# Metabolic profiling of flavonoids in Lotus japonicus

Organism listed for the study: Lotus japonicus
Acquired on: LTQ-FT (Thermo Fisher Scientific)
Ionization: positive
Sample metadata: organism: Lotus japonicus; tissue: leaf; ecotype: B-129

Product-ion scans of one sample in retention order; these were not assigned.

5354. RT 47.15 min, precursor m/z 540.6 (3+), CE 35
481.8  17
482.0  17
491.1  118
491.5  133
492.2  17
497.6  56
498.2  33
498.6  17
509.0  17
509.5  114
509.9  54
510.2  36
523.1  20
524.7  19
525.4  68
525.7  87
526.1  31
529.3  17
582.5  19
582.7  23
583.1  22
626.2  23
679.8  56
680.2  42
736.3  999
736.7  863
737.3  401
737.8  103

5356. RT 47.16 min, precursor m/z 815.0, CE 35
241.9  115
244.0  46
341.9  49
343.9  162
345.9  226
437.9  858
438.9  172
439.9  999
440.8  84
441.7  213
441.9  218
455.5  36
457.4  52
457.7  43
531.8  122
533.0  50
533.9  156
617.1  42
619.0  48
728.0  40
738.7  42
769.1  57
791.0  54
796.1  46
796.3  46
797.2  39
797.4  40
804.3  45

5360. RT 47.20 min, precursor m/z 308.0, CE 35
173.8  13
174.9  109
177.0  103
179.9  47
194.9  11
201.9  312
202.8  32
203.1  16
207.9  78
208.2  44
209.0  113
210.0  25
216.0  27
222.8  25
237.9  52
239.8  12
240.0  22
243.9  935
244.9  220
245.9  22
261.0  15
261.1  11
265.9  603
266.8  92
267.8  18
270.9  13
279.9  999
280.8  128

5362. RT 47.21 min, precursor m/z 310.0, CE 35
174.9  57
177.0  188
180.0  46
181.9  55
201.9  195
202.8  37
203.9  226
208.0  64
209.0  100
210.0  86
210.9  46
215.9  27
224.8  31
239.9  47
243.9  363
245.0  194
246.0  747
246.9  244
266.0  28
266.9  66
267.8  704
268.8  69
279.0  27
280.0  48
280.9  213
281.9  999
282.9  120
291.0  34

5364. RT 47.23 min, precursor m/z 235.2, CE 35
85.9  999
87.0  50
193.9  10
194.9  16

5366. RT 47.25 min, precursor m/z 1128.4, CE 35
704.6  21
704.8  22
734.7  20
789.2  20
789.4  25
790.3  27
798.4  21
866.4  25
884.3  20
996.7  20
997.5  52
1040.5  42
1063.0  25
1067.6  123
1068.6  999
1069.6  170
1070.4  29
1070.7  19
1075.0  38
1075.3  34
1080.5  36
1093.2  29
1098.3  24
1098.6  64
1103.5  43
1108.6  284
1109.7  80
1110.6  20

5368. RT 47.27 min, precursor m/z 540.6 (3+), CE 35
456.0  28
481.8  28
482.1  33
491.2  188
491.4  180
491.9  35
497.7  62
509.6  139
509.9  94
510.6  23
519.6  20
525.4  63
525.8  43
526.2  38
555.3  26
582.6  33
583.1  31
583.6  17
626.2  19
626.4  18
679.7  42
680.2  52
680.7  25
736.2  999
736.8  780
737.2  377
737.7  100
808.1  19

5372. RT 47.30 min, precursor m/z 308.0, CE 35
165.8  12
174.9  110
175.9  15
177.0  92
180.0  54
194.8  15
201.9  362
202.9  32
207.9  72
209.0  96
210.0  16
215.9  27
216.0  26
222.9  30
237.7  14
237.9  25
243.9  929
245.0  234
246.0  26
262.1  12
265.9  612
266.8  89
268.0  13
279.9  999
280.9  134

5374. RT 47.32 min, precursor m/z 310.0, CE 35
174.9  55
176.9  131
178.0  17
180.2  17
201.9  129
202.9  41
203.9  204
207.9  53
209.0  81
210.0  89
211.0  28
239.9  42
241.7  17
243.9  316
245.0  213
246.0  648
247.0  207
248.1  18
253.0  23
265.8  28
266.8  74
267.8  606
268.9  67
280.8  95
281.0  103
281.9  999
282.9  101
291.1  19

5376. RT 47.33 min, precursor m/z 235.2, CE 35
85.9  999
86.9  55
194.9  18

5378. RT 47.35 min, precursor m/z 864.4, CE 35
328.2  85
422.3  313
440.1  574
458.2  84
476.1  319
477.1  102
634.1  350
635.2  122
644.2  137
652.1  999
653.2  271
688.2  918
689.1  235
689.4  141
705.7  108
739.8  206
765.0  113
818.1  79
818.3  82
821.3  81
833.1  86
834.8  171
837.3  140
843.3  134
845.1  80
846.1  307
846.6  135
847.2  184

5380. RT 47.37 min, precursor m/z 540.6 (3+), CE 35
481.8  31
491.1  154
491.4  109
491.7  95
492.0  37
492.4  33
497.7  60
498.2  29
509.4  139
509.7  61
510.0  63
510.3  49
520.5  30
525.5  126
525.6  140
526.0  42
526.4  34
582.4  48
582.5  51
583.1  59
670.8  30
679.5  37
679.8  57
680.1  41
736.3  999
736.7  672
737.3  370
737.8  73

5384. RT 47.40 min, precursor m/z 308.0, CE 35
165.9  15
174.9  116
176.0  18
177.0  77
179.9  49
180.5  16
201.9  266
202.9  31
208.0  80
209.0  105
209.9  17
210.1  21
215.8  34
216.0  29
220.0  16
222.9  17
237.9  30
244.0  844
244.9  248
245.9  30
262.9  12
265.9  580
266.8  96
267.9  18
279.9  999
280.9  99
281.9  15
291.1  19

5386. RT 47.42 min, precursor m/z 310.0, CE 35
174.9  58
176.9  189
180.0  35
201.9  121
202.8  52
203.9  303
208.0  66
209.0  107
209.9  72
210.9  54
216.0  29
218.0  33
224.9  44
239.9  89
244.0  316
245.0  238
245.9  664
246.9  149
248.0  26
265.7  26
266.8  85
267.8  702
268.8  55
269.9  30
279.8  31
281.0  123
281.9  999
282.9  161

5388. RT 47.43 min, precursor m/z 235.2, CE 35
85.9  999
86.9  57

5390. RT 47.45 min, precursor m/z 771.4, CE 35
293.1  104
293.3  112
311.1  360
329.1  999
347.0  85
347.3  80
523.1  48
523.3  60
541.1  49
558.8  95
559.1  86
559.2  66
576.8  266
577.0  281
594.9  101
697.5  51
716.9  49
734.6  178
734.9  166
735.3  55
738.1  95
738.3  103
739.2  53
751.7  50
751.9  56
752.8  490
753.8  62
755.1  69

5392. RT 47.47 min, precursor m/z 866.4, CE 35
310.3  50
328.2  370
440.0  28
440.3  35
442.1  131
576.2  130
577.1  32
634.2  63
651.8  29
652.2  56
652.4  61
688.0  66
688.4  30
689.2  31
690.1  127
691.3  76
724.4  34
744.6  58
752.1  999
753.1  218
820.5  33
823.0  40
846.2  29
846.4  32
846.6  44
847.1  35
847.3  34
848.2  128

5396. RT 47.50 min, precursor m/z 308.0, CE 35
166.8  16
173.8  15
174.9  112
175.8  20
176.9  70
179.9  47
194.9  15
201.8  322
202.8  44
208.0  79
209.0  126
210.0  15
216.0  41
220.9  10
222.8  28
226.9  12
237.9  36
238.9  11
239.9  13
243.9  888
244.9  240
246.0  44
265.8  636
266.8  66
267.8  24
279.9  999
280.9  98
282.0  23

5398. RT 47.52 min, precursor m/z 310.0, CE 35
174.9  58
176.9  188
181.9  22
195.0  24
201.9  122
202.9  44
203.9  252
208.0  46
209.0  68
210.0  69
210.9  37
215.9  24
224.7  27
224.9  26
239.9  37
243.9  278
245.0  165
246.0  716
247.0  182
265.7  24
266.9  72
267.8  599
268.8  75
281.0  143
281.9  999
282.9  118
293.0  21
299.6  25

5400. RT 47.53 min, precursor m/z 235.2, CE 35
85.9  999
87.0  77
194.9  13

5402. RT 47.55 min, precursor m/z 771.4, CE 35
275.2  40
281.4  34
293.2  119
311.1  463
329.1  999
347.0  154
424.8  91
487.1  41
505.1  42
523.0  46
541.0  74
559.0  124
576.9  257
595.0  114
681.4  40
699.2  44
716.6  34
716.9  33
734.2  38
734.5  110
734.8  164
738.1  72
739.1  42
740.3  56
752.1  42
752.7  204
753.0  252
753.9  31

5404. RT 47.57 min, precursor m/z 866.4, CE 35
310.2  43
328.2  355
424.4  25
441.3  35
442.2  165
576.3  199
577.1  25
577.4  33
634.2  29
652.2  59
688.0  27
688.3  31
689.0  28
689.7  30
690.0  69
690.3  123
691.1  53
691.4  61
698.9  24
752.1  999
753.2  202
843.6  35
846.9  25
847.1  40
848.1  100
848.3  101
848.9  32
849.1  27

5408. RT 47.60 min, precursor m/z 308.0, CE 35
145.0  14
174.9  129
176.7  61
177.0  99
180.0  68
201.9  405
202.9  42
208.0  84
208.9  135
210.0  33
215.9  43
221.2  12
222.8  15
237.8  54
239.7  17
244.0  963
245.0  347
246.0  42
265.8  662
266.9  73
267.3  18
267.9  15
279.9  999
280.8  106
281.0  98
282.1  24
288.9  16
291.1  21

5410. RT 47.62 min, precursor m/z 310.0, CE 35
174.9  44
176.9  143
178.0  23
182.0  26
201.6  36
201.9  130
202.9  43
203.9  168
205.0  46
208.0  47
209.0  103
209.7  27
210.0  45
210.8  24
211.0  49
239.9  56
244.0  317
245.0  179
246.0  619
247.0  173
265.9  29
266.9  68
267.9  540
268.9  87
280.9  140
281.9  999
282.9  142
289.3  24

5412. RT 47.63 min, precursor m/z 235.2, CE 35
85.9  999
86.9  57

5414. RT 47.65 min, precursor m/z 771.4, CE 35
281.1  70
293.0  70
293.1  109
311.0  471
329.0  999
330.1  68
346.9  133
347.1  89
541.0  116
558.9  111
576.8  346
577.2  117
594.7  64
595.1  129
634.7  69
656.4  64
716.7  63
717.0  94
729.6  67
734.5  104
734.8  105
735.0  100
738.2  78
751.6  80
752.0  122
752.3  153
752.7  225
753.0  324

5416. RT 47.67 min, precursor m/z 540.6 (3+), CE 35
404.6  18
456.0  18
456.2  17
474.5  29
481.8  24
482.2  16
482.5  20
491.1  119
491.3  121
497.7  33
497.9  23
498.2  26
509.2  15
509.7  104
520.7  13
521.1  24
522.0  15
525.3  44
525.5  52
525.7  56
582.7  28
583.1  19
626.2  19
679.8  43
680.2  35
736.4  999
736.7  662
737.2  272

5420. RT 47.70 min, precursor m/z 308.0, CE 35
106.0  17
166.8  13
174.9  113
177.0  87
179.9  51
188.0  12
201.9  349
202.8  28
208.0  111
208.5  13
209.0  125
210.0  24
216.0  33
222.9  28
237.9  73
239.9  14
243.9  999
245.0  241
245.9  23
246.0  16
261.0  17
265.8  602
266.8  94
268.0  14
279.9  929
280.9  141
288.5  12
290.9  16

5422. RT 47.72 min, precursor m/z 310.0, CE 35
174.8  42
176.8  139
177.0  126
201.9  147
202.9  58
203.9  201
208.0  58
209.0  118
210.0  76
210.9  49
211.1  33
224.9  29
239.9  55
244.0  308
245.0  194
246.1  768
247.0  200
265.8  29
266.9  60
267.9  667
268.7  61
268.9  85
280.0  32
281.0  160
281.9  999
282.9  130
289.1  30
289.3  48

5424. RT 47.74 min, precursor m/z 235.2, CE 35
86.0  999
86.9  59
194.9  29

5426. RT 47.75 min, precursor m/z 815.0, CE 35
242.0  73
341.9  51
343.9  186
345.9  117
437.9  861
438.8  89
439.0  124
439.9  999
440.9  96
441.9  314
457.3  37
457.6  62
531.9  126
532.9  49
533.9  134
535.9  62
616.9  54
619.1  64
644.6  77
680.4  38
737.8  48
738.7  41
768.7  37
769.2  95
769.6  49
770.2  48
791.4  37
795.2  37

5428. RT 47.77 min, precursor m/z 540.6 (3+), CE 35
456.2  22
481.8  44
482.1  32
491.1  146
491.4  134
497.7  53
498.6  30
505.9  24
509.6  123
510.2  46
521.1  37
522.4  25
524.9  23
525.4  78
525.7  36
525.9  30
526.3  23
582.5  23
582.7  27
582.9  23
583.1  22
626.2  28
679.7  55
680.4  39
736.2  999
736.7  731
737.2  323
737.7  83

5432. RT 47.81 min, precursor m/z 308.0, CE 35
106.0  22
174.9  140
177.0  120
179.8  40
180.1  20
201.8  364
202.8  44
208.0  71
209.0  123
215.8  45
222.8  16
228.1  19
237.7  23
237.9  20
243.9  865
245.0  258
245.5  18
245.8  35
246.0  26
246.9  35
261.0  17
265.8  586
266.8  65
267.9  17
279.9  999
280.9  175
282.0  31
289.4  15

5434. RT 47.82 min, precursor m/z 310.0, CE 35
174.9  39
176.0  26
176.9  155
180.0  42
201.9  150
202.9  44
203.9  255
204.9  31
208.0  63
209.0  95
210.1  57
211.1  48
224.9  29
239.9  34
243.9  283
245.0  170
245.9  668
246.9  190
265.9  20
266.9  75
267.8  588
268.9  68
280.9  112
281.9  999
283.0  107
284.0  31
288.9  26
291.1  24

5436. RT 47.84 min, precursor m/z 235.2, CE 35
85.9  999
86.9  50

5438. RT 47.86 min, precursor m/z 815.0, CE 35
241.9  97
341.9  42
343.9  161
345.9  193
437.9  879
438.8  178
439.9  999
440.8  115
441.8  204
442.1  143
455.5  62
457.3  63
457.6  77
531.9  108
533.9  137
616.9  46
619.0  59
619.2  50
738.7  85
769.2  87
769.5  66
770.4  44
795.2  44
795.9  54
796.1  54
796.8  50
797.2  60
804.3  105

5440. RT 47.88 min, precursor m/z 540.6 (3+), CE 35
456.1  22
482.0  26
491.2  144
491.5  75
491.7  85
492.1  29
497.4  16
497.6  49
498.1  33
509.5  99
509.8  97
510.5  15
513.5  14
523.0  22
525.3  69
525.8  42
526.1  28
526.4  14
582.6  40
583.1  43
626.3  23
679.7  36
680.3  36
680.7  33
736.3  999
736.8  768
737.7  74
738.0  66

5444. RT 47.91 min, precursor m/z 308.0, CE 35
105.8  15
167.0  17
174.9  125
176.9  85
179.9  45
187.9  17
201.9  330
202.9  20
207.9  93
209.0  109
216.0  21
222.9  33
224.0  18
237.9  14
239.9  20
243.9  812
245.0  246
245.9  17
246.2  26
261.0  14
261.1  16
265.8  580
266.8  81
279.9  999
281.0  149
281.8  22
282.1  17
293.7  15

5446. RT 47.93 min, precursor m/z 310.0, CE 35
174.9  57
176.9  101
180.0  30
182.0  28
201.8  165
202.9  28
203.9  203
204.7  31
208.1  75
209.0  109
209.9  62
210.9  25
218.0  29
239.8  28
243.9  237
244.9  131
245.1  129
246.0  614
247.0  207
266.8  60
267.0  62
267.9  682
268.8  41
280.0  24
281.0  150
281.9  999
282.8  119
283.0  106

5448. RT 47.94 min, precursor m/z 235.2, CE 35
85.9  999
87.0  37

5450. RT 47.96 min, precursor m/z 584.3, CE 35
231.0  504
248.9  357
273.0  121
285.0  149
302.8  205
311.0  203
337.0  344
354.6  137
355.0  595
356.0  136
371.0  140
372.9  640
388.5  288
388.9  698
406.8  999
407.9  169
424.7  794
425.8  133
553.2  135
553.7  270
554.2  181
554.8  202
555.0  208
555.8  130
565.3  154
574.3  255
574.8  167
575.6  219

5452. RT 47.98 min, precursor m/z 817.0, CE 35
242.0  66
244.0  55
343.9  81
344.9  29
345.9  175
347.8  86
437.9  400
438.9  85
439.9  999
440.9  156
441.9  477
442.9  53
443.8  73
455.0  29
455.3  28
455.6  29
457.4  38
457.7  48
459.8  31
531.8  45
533.9  110
534.8  35
535.9  53
616.5  37
619.0  70
770.8  30
786.1  52
799.3  28

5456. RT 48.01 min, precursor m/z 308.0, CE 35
105.8  13
166.9  14
174.9  137
177.0  87
179.9  57
201.8  304
202.8  26
202.9  27
208.0  82
209.0  135
209.9  15
210.0  16
215.9  41
219.0  13
223.0  28
237.9  39
239.9  18
243.9  975
244.9  311
246.0  46
260.9  13
265.8  690
266.8  78
279.9  999
280.9  138
289.0  12
290.5  14
291.2  17

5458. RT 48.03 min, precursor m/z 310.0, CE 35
174.9  72
176.9  172
177.9  23
179.9  29
182.0  26
201.8  107
202.8  39
203.9  210
204.9  39
208.0  80
209.0  99
210.1  50
211.0  47
224.9  38
239.9  25
242.0  23
244.0  300
245.0  225
245.9  570
246.9  143
253.0  29
265.9  41
266.8  73
267.8  576
268.8  65
280.9  149
281.9  999
282.9  123

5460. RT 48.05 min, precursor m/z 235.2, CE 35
86.0  999
87.0  62
194.9  11

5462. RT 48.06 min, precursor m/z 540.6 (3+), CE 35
404.6  16
456.1  25
481.8  22
482.4  17
491.2  103
491.6  95
497.7  50
498.1  28
509.5  84
509.9  84
524.6  14
525.5  66
525.7  62
526.2  16
529.0  17
582.7  44
583.1  16
626.2  21
679.8  38
680.1  19
680.4  27
680.7  16
736.4  999
736.7  776
737.2  256
737.7  47
808.2  17
808.4  14

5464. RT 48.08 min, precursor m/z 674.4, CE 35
212.1  155
233.1  226
234.0  44
257.1  53
257.3  57
297.0  399
297.9  118
299.0  209
330.1  333
331.1  99
402.3  42
439.9  158
441.8  56
480.2  137
481.2  44
498.3  580
499.2  151
506.2  780
507.2  162
613.2  744
614.3  237
614.8  48
640.8  65
641.2  83
642.2  47
655.4  48
656.3  999
657.2  400

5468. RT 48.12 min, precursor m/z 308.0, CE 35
105.8  14
174.9  92
176.9  38
180.0  42
201.9  230
202.9  24
207.9  71
209.0  93
210.2  15
215.7  12
215.9  25
222.8  28
237.9  36
239.8  20
244.0  886
245.0  277
246.0  34
249.0  11
261.0  11
265.9  578
266.9  66
267.7  13
271.8  10
279.9  999
280.9  111
282.0  26
289.0  11
299.2  10

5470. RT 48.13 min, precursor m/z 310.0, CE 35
174.9  60
177.0  186
201.9  157
202.9  59
203.9  306
208.0  59
209.0  105
209.9  27
210.1  85
211.0  68
215.8  35
216.0  28
218.0  31
224.9  40
240.0  30
244.0  390
245.0  215
246.0  759
246.9  168
247.9  40
265.9  31
266.9  76
267.8  688
268.8  92
280.9  147
281.9  999
282.8  127
283.0  95

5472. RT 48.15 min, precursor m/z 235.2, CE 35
85.9  999
86.9  49

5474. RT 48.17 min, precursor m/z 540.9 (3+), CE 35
453.5  21
474.7  15
481.9  25
491.3  176
492.2  24
495.0  28
497.6  47
498.2  20
509.7  142
510.3  27
510.5  20
525.4  69
525.8  81
555.1  15
555.3  15
582.5  22
582.9  19
583.1  22
626.2  20
679.8  36
680.4  42
680.6  21
728.2  15
736.3  999
736.8  794
737.2  352
737.7  85
1065.4  15
